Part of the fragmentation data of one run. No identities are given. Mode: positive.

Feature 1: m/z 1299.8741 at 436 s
high, >50%: m/z 487.2548
mid, 15-50%: m/z 895.5574 894.5918 893.5621 489.2506 488.2581
low, <15%: m/z 1001.4007 952.2289 896.5706 894.5587 880.0688 858.9370 706.9978 688.7099 515.3300 487.3298 483.3017 472.4100 431.3042 382.2689 381.2583 337.1047

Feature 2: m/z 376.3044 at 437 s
high, >50%: m/z 277.2113 121.0967
mid, 15-50%: m/z 249.2281 199.1452 177.1220 173.1278 159.1125 135.1130 133.0978 123.0414 107.0804
low, <15%: m/z 175.1452 163.1078 161.1251 149.1274 147.1141 125.0910 123.0753 111.0744 105.0655 95.0780 93.0665

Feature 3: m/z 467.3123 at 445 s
high, >50%: m/z 467.3138
mid, 15-50%: m/z 317.2464
low, <15%: m/z 449.8323 421.2661 374.2365 266.1894 238.9917 236.1343 236.0584 229.2101 220.1377 211.1054 204.1096 203.1328 200.1486 192.0944 189.1591 189.1181 183.1160 175.1119 159.0934 147.1013

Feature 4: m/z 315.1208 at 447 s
high, >50%: m/z 149.0571 105.0294
mid, 15-50%: m/z 150.0579
low, <15%: m/z 147.1130 119.0806 117.0679 106.0322 95.1038 77.0500

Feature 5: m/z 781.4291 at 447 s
high, >50%: m/z 467.3108 455.3324
mid, 15-50%: m/z 468.3155 456.3378 337.1016
low, <15%: m/z 746.1256 481.2674 469.3147 469.2339 466.2946 457.3341 456.2243 449.2241 441.2963 439.3090 427.3127 420.2448 412.2923 338.1131 300.9657 223.1122 115.0332

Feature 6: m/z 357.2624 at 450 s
high, >50%: m/z 341.2529 339.2187 305.2347 105.0288
mid, 15-50%: m/z 342.2537 323.2393 163.0719
low, <15%: m/z 340.2281 324.2459 322.2137 321.2058 293.2122 275.1989 259.2234 253.1418 248.1734 231.0906 181.1004 135.1124 105.0628 91.0493 81.0643

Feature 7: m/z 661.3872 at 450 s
high, >50%: m/z 337.1021
mid, 15-50%: m/z 365.1342 338.1058
low, <15%: m/z 659.4229 359.2353 350.2358 349.2379 346.2713 339.1141 337.1517 233.0646 173.1152 145.0550

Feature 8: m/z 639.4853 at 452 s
high, >50%: m/z 337.1020
mid, 15-50%: m/z 375.2375 357.2291 339.2185 338.1078
low, <15%: m/z 639.4879 637.4004 637.3569 622.3532 376.2371 359.2589 358.2322 355.1065 340.2266 339.1014 321.2100 149.0568

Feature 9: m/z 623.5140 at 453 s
high, >50%: m/z 359.2608 323.2541
mid, 15-50%: m/z 623.5060 341.2503 337.1035 324.2544
low, <15%: m/z 621.4001 620.3785 535.3031 365.1377 361.2632 360.2659 360.2415 357.2451 353.3114 322.2367 307.2323 305.2402 194.0843 135.1160 117.0864 97.0608

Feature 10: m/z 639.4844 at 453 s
high, >50%: m/z 337.1024
mid, 15-50%: m/z 375.2407 365.1295 357.2276 339.2175 338.1051
low, <15%: m/z 639.4857 637.3632 432.7471 384.1976 359.2619 358.2291 337.0674 323.2239 321.2082 295.2195 276.1124 159.1138 149.0538 142.9340 123.1148 105.0298

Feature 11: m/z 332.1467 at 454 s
high, >50%: m/z 149.0560 105.0289
low, <15%: m/z 150.0585 106.0307

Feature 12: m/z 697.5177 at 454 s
high, >50%: m/z 697.5197
low, <15%: m/z 695.4829 693.9532 652.3500 639.4918 602.3444 572.4035 525.8094 524.7972 448.7954 384.2498 381.1269 359.1593 354.2060 345.1766 337.1028 280.2314 253.0780 233.1733 233.1079 161.1096 133.0762

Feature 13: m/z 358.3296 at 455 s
high, >50%: m/z 105.0291
mid, 15-50%: m/z 341.2545 163.0735 106.0363
low, <15%: m/z 342.2556 339.2206 323.2377 305.2325 264.1971 257.1178 254.1624 244.8919 243.0819 215.1740 215.1053 164.0707 157.0970 149.0244 147.1141 140.0828 109.0949 91.0661

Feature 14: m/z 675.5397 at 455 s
high, >50%: m/z 365.1341
mid, 15-50%: m/z 337.1021 279.2289
low, <15%: m/z 366.1377 361.2308 297.2386 280.2329 262.2266 261.2187 243.2088 195.1323 163.0723 149.0553 137.1294 123.1124

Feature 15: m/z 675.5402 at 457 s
high, >50%: m/z 365.1341
mid, 15-50%: m/z 337.1033 279.2297 163.0715
low, <15%: m/z 366.1433 363.2496 311.2539 297.2411 280.2305 261.2175 243.0974 223.1623 149.0544

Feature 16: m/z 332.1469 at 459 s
high, >50%: m/z 149.0560 105.0289
low, <15%: m/z 240.2619 150.0581 106.0311

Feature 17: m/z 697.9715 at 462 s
high, >50%: m/z 337.1055
mid, 15-50%: m/z 695.4187 657.9659 401.2983 387.2437 381.1542 355.2580 349.2606 349.1548 311.1672 310.1680 233.1687 195.1249 175.1292 158.0728 157.1184 89.0547
low, <15%: m/z 696.4631 525.0991 313.1086 255.1525 191.1275

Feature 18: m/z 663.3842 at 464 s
high, >50%: m/z 365.1335 337.1014
mid, 15-50%: m/z 366.1418
low, <15%: m/z 661.4658 353.2222 347.2238 343.2124 338.1025 103.0382

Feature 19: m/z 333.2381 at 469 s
high, >50%: m/z 149.0563 105.0289
low, <15%: m/z 240.2616 150.0582 106.0332

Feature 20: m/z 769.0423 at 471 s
high, >50%: m/z 337.1047
mid, 15-50%: m/z 767.0031 365.1335 333.2373 291.2181
low, <15%: m/z 766.4863 533.3541 482.0684 477.3225 457.2717 360.2487 338.1029 317.6971 233.1744 197.1236 191.0883 175.1295 157.1232 133.0883 121.0989 121.0786 117.0883

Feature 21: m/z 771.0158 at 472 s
high, >50%: m/z 337.1047
mid, 15-50%: m/z 771.0189 338.1000
low, <15%: m/z 769.2401 767.4817 565.9432 497.3170 489.1943 459.3339 458.3195 441.2297 399.2193 331.2138 313.0724 305.2160 291.2109 233.1801 191.1241 175.1170 175.0929 142.0220 99.0780

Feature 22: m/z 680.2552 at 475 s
high, >50%: m/z 365.1333
mid, 15-50%: m/z 366.1371 337.1018
low, <15%: m/z 338.1062

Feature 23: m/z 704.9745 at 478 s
high, >50%: m/z 365.1334
mid, 15-50%: m/z 366.1377
low, <15%: m/z 704.9656 703.4427 687.4412 543.3865 521.2813 424.2527 391.2519 357.2731 338.1046 337.1015 297.2407 291.2157 280.2350 233.1737 209.1017 197.0785 184.0647 175.1279 117.0856 99.0757

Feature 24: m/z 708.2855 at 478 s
high, >50%: m/z 365.1314
mid, 15-50%: m/z 366.1379
low, <15%: m/z 357.2796 337.1034 333.2649 315.2521 297.2444 281.2509 279.2298 233.1684 101.0545

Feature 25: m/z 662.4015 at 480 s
high, >50%: m/z 348.2841 337.1031
mid, 15-50%: m/z 338.1068
low, <15%: m/z 365.1329 350.2825 349.2901 336.2602 335.2545 117.0874

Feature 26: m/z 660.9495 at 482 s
high, >50%: m/z 337.1009
mid, 15-50%: m/z 348.2832 338.1050 295.2235 291.2192 175.1263 117.0877
low, <15%: m/z 660.9508 602.4008 376.2179 335.2596 327.2578 309.2383 277.2158 237.2147 233.1682 186.1050 161.0767 157.1177 147.1142 115.0740 103.0316

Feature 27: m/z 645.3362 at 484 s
high, >50%: m/z 337.1017
mid, 15-50%: m/z 331.2223
low, <15%: m/z 338.1053 335.2527 149.0573

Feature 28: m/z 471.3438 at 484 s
high, >50%: m/z 471.3418
low, <15%: m/z 439.2894 385.2224 356.9791 341.2336 329.1737 322.2727 321.2753 321.1465 319.2934 307.1034 289.2112 271.1270 225.1116 210.1834 209.0409 204.9674 197.0111 187.1726 164.9147 151.0738 137.0647

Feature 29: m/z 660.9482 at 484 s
high, >50%: m/z 337.1019
mid, 15-50%: m/z 433.2401 349.2816 338.1066 233.1695 175.1327 117.0871
low, <15%: m/z 505.3352 491.2861 430.2699 375.1893 335.2531 328.2657 327.2700 327.2420 291.2176 281.2503 231.1645 229.1379 215.1428 135.1165 115.0723

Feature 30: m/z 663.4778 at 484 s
high, >50%: m/z 663.4746 337.0995
mid, 15-50%: m/z 365.1324 338.1061 233.1713 117.0861
low, <15%: m/z 661.4608 629.2495 621.4175 558.7917 465.1238 353.0988 349.2303 335.2603 321.1988 285.1846 256.1569 218.9935 195.0899 145.0936 101.0595 97.0613

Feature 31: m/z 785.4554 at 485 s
high, >50%: m/z 471.3418 337.1013
mid, 15-50%: m/z 472.3495 338.1050
low, <15%: m/z 781.5110 523.2668 473.3685 445.2378 391.8928 365.1306 338.0158 282.1867 247.1479 210.1319 207.1792 184.0698 117.0839

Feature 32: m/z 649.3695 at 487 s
high, >50%: m/z 337.1017
mid, 15-50%: m/z 338.1048
low, <15%: m/z 335.2524

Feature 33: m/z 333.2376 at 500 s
high, >50%: m/z 149.0559 105.0291
low, <15%: m/z 150.0597 106.0318 105.0524

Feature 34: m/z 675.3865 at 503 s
high, >50%: m/z 365.1336
mid, 15-50%: m/z 337.1014
low, <15%: m/z 366.1379 163.0710

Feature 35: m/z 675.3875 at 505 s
high, >50%: m/z 365.1338
mid, 15-50%: m/z 337.1030
low, <15%: m/z 366.1346 163.0711 149.0551

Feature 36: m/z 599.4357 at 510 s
high, >50%: m/z 337.2017 321.2255
mid, 15-50%: m/z 357.2434 355.2105 319.1926 303.2148 164.9176
low, <15%: m/z 384.2285 365.1300 339.2432 339.2119 322.2261 321.0893 284.1145 279.2252 268.2972 228.2171 217.1745 159.0938 109.0950 95.0838 85.0611

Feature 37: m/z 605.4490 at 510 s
high, >50%: m/z 325.2090
mid, 15-50%: m/z 326.2108 322.2280
low, <15%: m/z 603.4271 603.3996 365.1343 341.2347 340.2658 339.2270 338.1106 337.0981 323.2173 321.2245 295.1446 291.1150 261.1054 165.0892 157.1194 149.1305 147.1177 133.0872 115.0679

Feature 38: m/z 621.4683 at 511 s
high, >50%: m/z 621.4683
mid, 15-50%: m/z 337.2331
low, <15%: m/z 339.2400 338.2361 337.1013 322.2266 308.2296 307.2211

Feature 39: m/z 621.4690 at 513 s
high, >50%: m/z 621.4687
mid, 15-50%: m/z 337.2323
low, <15%: m/z 338.2379 337.2784 307.2200

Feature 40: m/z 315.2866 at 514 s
high, >50%: m/z 149.0556 105.0289
mid, 15-50%: m/z 121.0975 109.0957 95.0803 91.0493
low, <15%: m/z 265.2502 191.1796 179.0004 136.1154 135.1106 125.0920 124.0476 111.1107 107.0809 106.0335 97.0962 97.0607 93.0638 81.0648 79.0488 78.0347

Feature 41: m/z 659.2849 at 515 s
high, >50%: m/z 659.2877
low, <15%: m/z 657.5040 640.3098 639.3171 584.2885 584.2471 583.2345 582.2418 465.2628 347.1780 345.1671 338.1051 337.1312 320.2192 319.2189 270.2069 246.9366 243.0719 202.9663 199.1195 141.0152 87.0733

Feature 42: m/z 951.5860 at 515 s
high, >50%: m/z 637.3036
mid, 15-50%: m/z 638.3027 582.2589 581.2391
low, <15%: m/z 637.4381 621.4060 568.2621 524.7786 473.2394 451.2967 425.1429 389.2514 365.1350 338.7894 337.1186 298.2825 297.2804 249.8966 233.0230 142.0305 117.0869 116.0760

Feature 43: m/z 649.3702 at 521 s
high, >50%: m/z 337.1020
mid, 15-50%: m/z 338.1057
low, <15%: m/z 335.2523

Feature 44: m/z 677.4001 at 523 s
high, >50%: m/z 365.1337
mid, 15-50%: m/z 366.1368 337.1021 335.2539
low, <15%: m/z 367.1389 363.2493 338.1027 336.2573

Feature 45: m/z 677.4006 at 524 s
high, >50%: m/z 365.1330
mid, 15-50%: m/z 366.1367 337.1017 335.2534
low, <15%: m/z 367.1407 364.2496 363.2479 338.1054 336.2593

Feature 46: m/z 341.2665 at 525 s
high, >50%: m/z 105.0284
mid, 15-50%: m/z 163.0693 95.0827
low, <15%: m/z 338.2785 207.9522 177.1173 169.1449 165.1259 163.0410 161.1273 159.1031 157.0407 149.0903 135.1139 121.0952 109.0938 109.0572 106.0328 105.0675 94.1035 91.0479 77.0389

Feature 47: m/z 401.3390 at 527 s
high, >50%: m/z 137.0559
mid, 15-50%: m/z 177.0888
low, <15%: m/z 191.1071 163.0748 149.0918 138.0586 109.0625 91.0534

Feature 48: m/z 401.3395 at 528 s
high, >50%: m/z 137.0570
mid, 15-50%: m/z 177.0872 163.0720
low, <15%: m/z 399.3070 391.0046 261.2238 191.1077 178.0908 149.0914 121.0618

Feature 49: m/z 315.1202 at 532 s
high, >50%: m/z 149.0555 105.0291
low, <15%: m/z 150.0606 123.1137 123.0618 117.0649 109.0977 107.0421 106.0344 105.0606 81.0648 77.0327

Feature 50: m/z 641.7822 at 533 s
high, >50%: m/z 279.2281
mid, 15-50%: m/z 297.2400 280.2333 261.2196
low, <15%: m/z 447.2991 365.1342 337.2422 337.1041 315.2577 311.2571 301.2119 299.2419 293.2501 243.2021 223.1659 183.1345 179.1403 175.1266 173.1142 147.1111 137.1289 133.0812

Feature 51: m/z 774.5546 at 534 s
high, >50%: m/z 175.1279
mid, 15-50%: m/z 774.5488 772.6188 661.4550 549.3221 506.3322 429.2822 407.2935 353.2113 349.2589 328.7452 299.7256 291.2144 273.1837 233.1720 176.1351 161.0753 157.1169 133.0810 117.0837 99.0757
low, <15%: m/z 337.1002

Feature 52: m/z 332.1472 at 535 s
high, >50%: m/z 149.0555 105.0289
low, <15%: m/z 150.0622 106.0300

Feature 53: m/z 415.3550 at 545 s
high, >50%: m/z 151.0713
mid, 15-50%: m/z 205.1198 191.1025 177.0877
low, <15%: m/z 192.1081 176.0795 165.0931 163.1097 152.0724 150.1210 149.0948 135.0757 124.1273 123.0780 121.0641

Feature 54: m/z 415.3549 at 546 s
high, >50%: m/z 151.0721
mid, 15-50%: m/z 191.1037
low, <15%: m/z 205.1202 192.1053 177.0842 165.0843 163.1049 152.0764 135.0779 124.0822 123.0767 105.0648 95.0807

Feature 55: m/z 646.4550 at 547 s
high, >50%: m/z 337.1016
mid, 15-50%: m/z 117.0887 115.0735
low, <15%: m/z 644.7497 644.4636 627.4572 580.4655 561.3550 505.3226 447.2900 389.2516 365.1368 349.1990 338.1079 291.2254 272.8402 250.1776 233.1689 177.1136 175.1295 157.1198 149.0581

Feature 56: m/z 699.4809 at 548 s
high, >50%: m/z 337.1021
mid, 15-50%: m/z 338.1090 157.1187
low, <15%: m/z 699.4806 696.4456 588.3735 515.3176 490.3020 439.2641 339.1085 337.1998 309.2374 281.1680 235.1117 233.1757 224.1063 215.1585 195.1168 175.1297 163.0720 117.0883 115.0730

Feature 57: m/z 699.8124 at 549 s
high, >50%: m/z 337.1026
mid, 15-50%: m/z 338.1096 175.1293
low, <15%: m/z 696.8210 621.4077 566.8961 505.3410 490.8165 446.7678 389.2610 371.2123 306.8466 264.8706 233.1749 216.1325 177.1098 163.0732 157.1188 133.0828 117.0846 115.0710 89.0563

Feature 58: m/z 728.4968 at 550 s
high, >50%: m/z 728.4952 365.1336
mid, 15-50%: m/z 726.0203 447.2831 389.2663 366.1459 337.0972 302.2112 233.1681 203.1626 191.1238 175.1271 147.0951 117.0867
low, <15%: m/z 726.1505 679.4589 561.8303 461.2925 367.1446 291.2127 157.1169 115.0705

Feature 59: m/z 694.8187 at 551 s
high, >50%: m/z 337.0979 291.2149 175.1291
mid, 15-50%: m/z 691.5025 650.4407 618.3836 592.4446 537.3224 523.3604 523.3071 381.1060 365.2454 365.1367 279.1728 233.1710 215.1659 177.1093 159.1390 157.1156 147.1011 133.0818 117.0899

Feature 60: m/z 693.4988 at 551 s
high, >50%: m/z 291.2128 233.1718 175.1304
mid, 15-50%: m/z 691.4658 619.3940 461.2698 452.8339 379.1589 365.1317 314.2179 290.1883 249.1708 239.1472 235.1572 215.1662 176.1301 173.0960 157.1187 133.0877 117.0873 115.0700 89.0535

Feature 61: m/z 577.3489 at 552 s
high, >50%: m/z 577.3466
mid, 15-50%: m/z 337.1013
low, <15%: m/z 561.4274 505.3194 484.2877 454.3387 453.2767 439.2567 388.2785 366.1354 365.1407 365.0659 338.1033 331.2078 263.1506 261.1598 261.1227 225.0945 212.1313 191.0728 111.1180 95.0829

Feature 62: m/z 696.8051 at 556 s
high, >50%: m/z 694.5673 693.5602 337.1021
mid, 15-50%: m/z 437.2262 381.1049 233.1716 206.1395 177.1120 175.1285 133.0840 117.0861 115.0723
low, <15%: m/z 563.3844 561.3705 505.3237 389.2484 293.1869 261.1441 234.1757 166.1226 157.1218 134.0855

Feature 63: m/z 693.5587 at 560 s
high, >50%: m/z 693.5599
low, <15%: m/z 621.4193 517.3152 505.3481 481.2606 464.9498 460.2798 393.2103 389.2485 378.2258 365.1404 353.2579 338.1014 337.1010 310.2162 297.1855 233.1702 221.1367 175.1297 157.1184 144.0827 117.0856

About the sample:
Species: Mus musculus
Instrument: maXis
Material: feces
Strain: C57BL/6NHsd
Study: Letrozole Treated Mice Fecal Metabolome
Accession: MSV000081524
